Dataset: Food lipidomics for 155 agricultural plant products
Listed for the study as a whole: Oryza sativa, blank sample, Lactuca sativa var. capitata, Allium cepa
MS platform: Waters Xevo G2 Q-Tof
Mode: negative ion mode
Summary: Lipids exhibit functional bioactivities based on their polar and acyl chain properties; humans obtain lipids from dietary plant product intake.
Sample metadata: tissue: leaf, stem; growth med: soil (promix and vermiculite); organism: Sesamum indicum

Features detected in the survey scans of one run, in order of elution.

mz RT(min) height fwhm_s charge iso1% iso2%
227.800 2.19 1.3e2 4 - - -
107.024 2.19 3.9e2 3 - - -
119.024 2.19 3.3e2 3 - - -
741.440 2.19 1.6e2 2 - - -
106.044 2.20 1.5e2 3 - - -
784.474 2.21 2.7e2 3 - - -
600.350 2.22 2.7e2 2 - - -
624.401 2.22 2.1e2 4 - - -
470.315 2.22 1.7e2 4 - - -
221.840 2.23 4.2e2 3 - - -
144.880 2.23 3.1e2 4 - - -
663.164 2.23 2.8e2 2 - - -
101.933 2.23 1.8e2 2 - - -
749.493 2.23 6.2e2 2 - - -
401.087 2.23 5.3e2 2 - - -
627.180 2.23 2.2e2 2 - - -
130.043 2.23 1.8e2 3 - - -
257.818 2.24 3.7e2 2 - - -
136.053 2.24 3.0e2 3 - - -
255.824 2.24 2.8e2 2 - - -
674.408 2.24 1.3e2 3 - - -
770.373 2.24 5.1e2 3 - - -
160.842 2.24 2.3e2 2 - - -
109.041 2.24 6.8e2 2 - - -
162.838 2.24 3.7e2 2 - - -
665.149 2.24 2.6e2 3 - - -
612.388 2.25 2.6e2 2 - - -
748.474 2.26 7.0e2 5 - - -
219.846 2.26 6.2e2 8 - - -
130.040 2.26 2.1e2 2 - - -
642.112 2.26 1.4e2 3 - - -
225.798 2.26 3.6e2 2 - - -
299.200 2.26 3.0e2 2 - - -
812.504 2.26 1.8e2 2 - - -
144.925 2.27 5.0e2 3 - - -
458.322 2.27 2.7e2 2 - - -
600.265 2.27 2.2e2 3 - - -
225.794 2.27 1.5e2 2 - - -
136.052 2.28 1.7e2 3 - - -
611.372 2.28 6.3e2 2 - - -
